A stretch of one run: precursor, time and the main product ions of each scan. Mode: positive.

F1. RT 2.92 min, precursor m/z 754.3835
{(267.2850 4) (268.0668 100) (364.3173 8) (392.3379 4) (442.2896 4) (485.4048 4) (613.6856 6) (617.5796 4) (624.5042 4) (629.3335 5) (639.3464 8) (657.0337 4) (673.4587 10) (691.3950 5) (694.4310 7) (695.1106 5) (696.5615 4) (698.5529 5) (710.4327 5) (718.5094 4) (719.4124 8) (722.4031 4) (727.2068 5) (733.8931 6) (736.2667 46) (737.4631 32) (745.3108 14) (749.0383 5)}

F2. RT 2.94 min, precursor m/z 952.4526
{(495.2676 13) (503.2245 21) (504.0892 20) (551.7905 20) (631.4407 19) (655.5153 13) (663.4484 16) (691.7266 41) (692.6305 26) (734.6262 13) (745.5625 13) (746.4220 13) (763.6917 24) (810.2861 15) (821.1812 15) (844.2422 20) (871.3864 13) (876.4952 16) (879.2003 14) (881.4684 14) (891.5337 14) (907.4615 21) (915.6871 25) (917.3779 24) (933.4771 19) (934.5172 100) (935.6986 19) (943.1901 52)}

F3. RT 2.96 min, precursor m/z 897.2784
{(209.1024 4) (334.6760 10) (393.0896 52) (407.0595 4) (422.1188 4) (449.2463 100) (517.1147 8) (545.3964 8) (599.6052 6) (624.6549 5) (687.4240 4) (711.9319 5) (712.7159 6) (728.6697 5) (773.7029 8) (779.5967 8) (782.5579 12) (836.6951 5) (837.3342 6) (841.2274 7) (844.6122 4) (862.6221 5) (870.0164 9) (878.5792 16) (879.5769 71) (880.5812 14) (883.6322 5) (888.2012 5)}

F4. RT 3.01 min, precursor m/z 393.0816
{(336.9960 100) (337.9362 4) (375.2118 11)}

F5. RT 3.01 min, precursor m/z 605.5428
{(93.0687 4) (95.0844 47) (97.1001 22) (103.0383 2) (107.0842 6) (109.0999 29) (111.1155 11) (116.0692 6) (117.0728 2) (121.0996 18) (123.1153 16) (125.1308 2) (133.0843 3) (135.1151 18) (137.1307 7) (149.1303 8) (151.1457 5) (153.1261 2) (163.1456 4) (165.1620 5) (177.1598 2) (247.2386 8) (249.2550 3) (264.0597 10) (265.2491 19) (267.2650 9) (341.0888 13) (605.5419 100)}

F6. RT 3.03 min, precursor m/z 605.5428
{(265.2072 45) (267.2586 21) (295.2566 9) (323.1556 22) (341.1619 61) (342.1804 9) (385.2049 12) (389.3415 7) (462.3007 8) (476.1096 9) (488.4679 8) (493.3758 8) (496.0962 9) (507.4080 9) (534.5396 8) (535.3782 7) (545.3775 10) (547.4019 30) (559.4125 13) (560.5786 15) (566.8343 12) (570.3691 18) (578.0782 8) (583.0182 7) (586.1024 13) (587.4033 100) (588.4454 98) (596.0358 12)}

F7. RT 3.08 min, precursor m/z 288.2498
{(106.0848 53) (107.0882 20) (121.0267 7) (227.1969 18) (228.2004 100)}

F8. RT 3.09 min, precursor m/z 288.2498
{(88.0792 18) (106.0860 100) (107.1042 49) (227.2734 10) (228.1603 59) (231.0551 5) (243.1039 4) (253.2390 7) (257.0284 6) (261.2311 3) (271.2292 54) (272.0777 4)}

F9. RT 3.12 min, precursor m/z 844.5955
{(276.1646 17) (370.2875 17) (391.3780 15) (414.8890 31) (459.2242 15) (460.2785 24) (527.5606 14) (559.5454 15) (637.5924 21) (653.7798 14) (658.7535 18) (659.8320 100) (690.6519 19) (697.3617 39) (709.9032 38) (731.3558 23) (738.1035 14) (743.0659 26) (744.5986 17) (746.7725 18) (757.7155 33) (773.6688 19) (783.7150 18) (784.4664 43) (785.5881 18) (786.4109 33) (826.6628 38) (827.6122 69)}

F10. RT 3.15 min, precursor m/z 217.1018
{(96.9815 12) (110.8878 10) (128.9172 25) (130.0728 6) (133.9804 8) (134.9952 24) (153.1431 16) (154.9456 96) (157.1181 25) (160.9874 4) (172.1947 14) (173.0963 100) (175.1113 11) (185.0622 58) (198.0473 4) (199.0763 80) (199.9164 10)}

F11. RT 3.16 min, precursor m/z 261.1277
{(124.1261 60) (129.1663 50) (133.0585 30) (157.0657 7) (158.9919 33) (173.8602 45) (179.0460 23) (194.9915 42) (203.0187 40) (229.0547 83) (233.1726 46) (243.2059 100) (244.2646 19)}

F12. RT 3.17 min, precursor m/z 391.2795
{(104.9910 22) (128.9518 3) (144.9827 62) (149.0211 100) (160.0323 11) (161.0158 4) (161.0365 4) (167.0308 4) (186.9927 19) (226.9845 18) (309.0572 6)}

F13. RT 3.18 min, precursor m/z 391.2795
{(211.1091 4) (224.9508 3) (226.9366 100) (227.9875 8) (241.1287 3) (242.8489 8) (255.0522 18) (256.0362 5) (269.0329 22) (270.0080 4) (271.0004 3) (273.0997 4) (308.9330 42) (310.1529 3) (358.8453 4) (373.3407 8) (379.8572 4)}

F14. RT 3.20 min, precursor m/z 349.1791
{(68.0718 11) (128.9263 11) (135.1541 28) (187.0700 41) (198.8869 8) (206.7944 6) (212.9591 23) (229.0402 100) (240.8519 48) (266.9349 39) (267.9610 79) (275.2130 18) (292.0983 12) (305.2055 9) (306.0310 31) (307.1398 23) (317.2310 8) (335.1120 7)}

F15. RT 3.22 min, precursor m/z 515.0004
{(104.9909 37) (186.9926 100) (268.9945 52)}

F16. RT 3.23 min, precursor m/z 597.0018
{(104.9909 32) (186.9925 100) (268.9944 93)}

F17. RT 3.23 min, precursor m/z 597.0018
{(432.9896 53) (515.0065 100) (539.0674 3) (553.0129 14)}

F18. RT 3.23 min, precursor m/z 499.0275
{(104.9909 84) (128.9518 6) (171.0191 18) (186.9925 100) (253.0212 7) (268.9941 12)}

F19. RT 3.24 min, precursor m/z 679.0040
{(514.3740 6) (514.9816 100) (531.0449 5) (597.0277 22) (621.0393 8) (634.2872 3) (635.0770 27) (640.8579 7)}

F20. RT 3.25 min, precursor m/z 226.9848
{(104.9909 22) (128.9523 8) (144.9828 100) (167.1511 3) (186.9097 8) (194.1117 7) (195.0608 4) (195.0963 17) (195.1169 5) (209.1116 12)}

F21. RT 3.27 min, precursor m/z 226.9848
{(63.0765 6) (144.8946 100) (169.0357 3) (180.9226 4) (191.1629 7) (194.9929 22) (209.0614 37)}

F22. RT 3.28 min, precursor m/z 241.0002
{(77.0697 6) (105.0137 9) (109.1035 4) (127.9249 3) (131.0028 3) (133.0800 7) (139.1458 3) (144.9695 9) (151.1574 7) (156.0069 5) (158.9705 90) (160.1714 4) (167.1328 3) (174.9470 5) (178.8672 4) (181.1201 17) (182.0781 6) (183.9368 4) (196.9836 5) (197.8159 5) (205.1156 24) (208.0161 4) (209.0231 21) (223.1076 100) (226.9816 52)}

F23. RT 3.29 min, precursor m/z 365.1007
{(104.9910 33) (128.9517 17) (144.9261 1) (185.0392 18) (186.0815 1) (202.9148 1) (203.0494 32) (238.9959 1) (282.9482 2) (324.9039 9) (340.8741 2) (365.1004 100)}

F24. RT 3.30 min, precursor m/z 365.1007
{(185.0103 5) (186.9087 8) (203.0318 13) (248.1437 5) (249.1714 4) (280.0380 5) (280.9857 5) (282.9613 100) (284.0722 8) (299.1019 3) (302.1075 4) (303.0814 7) (306.0766 3) (306.8746 4) (319.3160 5) (320.8895 30) (321.9570 4) (333.3838 8) (347.2032 23) (348.1000 5)}

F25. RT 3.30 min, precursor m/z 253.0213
{(95.0843 11) (104.9910 100) (109.0999 4) (112.9788 5) (116.9669 7) (123.1155 5) (128.9517 24) (132.9854 40) (171.0192 12) (198.9254 8) (213.0189 13) (221.0742 4) (229.9205 22) (235.1639 5) (235.2032 6) (239.9174 5)}

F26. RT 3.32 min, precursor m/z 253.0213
{(104.9978 9) (109.0625 3) (123.1216 6) (125.1397 4) (129.0263 8) (137.1189 5) (141.1772 9) (145.0348 5) (150.1360 5) (151.1569 12) (153.1357 7) (163.1628 6) (170.9854 32) (179.1532 7) (186.9066 19) (189.1323 4) (193.0420 25) (195.0803 20) (197.0622 10) (207.1331 14) (211.0914 19) (217.0617 20) (223.1076 12) (225.2509 10) (225.8524 5) (234.1570 12) (235.2169 100) (236.0105 6)}

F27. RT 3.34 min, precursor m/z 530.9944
{(172.8995 7) (323.3228 10) (342.1497 12) (385.1043 7) (387.3048 7) (419.9777 13) (424.2258 6) (427.8423 13) (438.7140 21) (440.9466 16) (445.9216 100) (446.8955 32) (449.0252 13) (471.2601 9) (473.0350 9) (486.9579 96) (487.9672 9) (493.1091 14) (499.3967 44) (500.2752 68) (501.0058 10) (508.8783 28) (509.7613 7) (511.3282 9) (513.3077 20) (514.1567 28) (521.5054 29) (523.0640 11)}

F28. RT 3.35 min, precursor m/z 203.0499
{(111.0460 5) (116.1410 6) (130.0219 14) (143.1797 25) (144.9915 14) (156.9023 8) (159.0827 9) (160.9598 15) (161.9771 100) (175.1371 5) (185.1299 45) (186.1887 18) (197.9243 11)}

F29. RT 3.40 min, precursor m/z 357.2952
{(115.0374 100) (128.9515 48) (144.9252 8) (154.8604 4) (198.0610 4) (208.8416 4) (234.1306 4) (245.1764 4) (285.0076 7) (286.0027 9) (287.0027 37) (333.6501 4)}

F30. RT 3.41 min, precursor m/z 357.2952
{(113.1293 11) (114.9869 38) (132.9797 16) (227.2228 16) (245.1390 100) (273.0931 3) (339.1774 4) (340.1326 11)}

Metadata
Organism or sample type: Homo sapiens
Mass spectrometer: LTQ Orbitrap Velos
Strain: Calu-3
Extract: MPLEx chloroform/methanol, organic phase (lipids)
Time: 24 h
Material: cultured lung cells, lipid extract
Method: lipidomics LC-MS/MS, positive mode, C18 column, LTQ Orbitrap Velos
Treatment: pandemic H1N1 influenza virus (Cal04)
Dataset: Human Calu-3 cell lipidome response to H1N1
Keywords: omics, lipidomics, H7N9
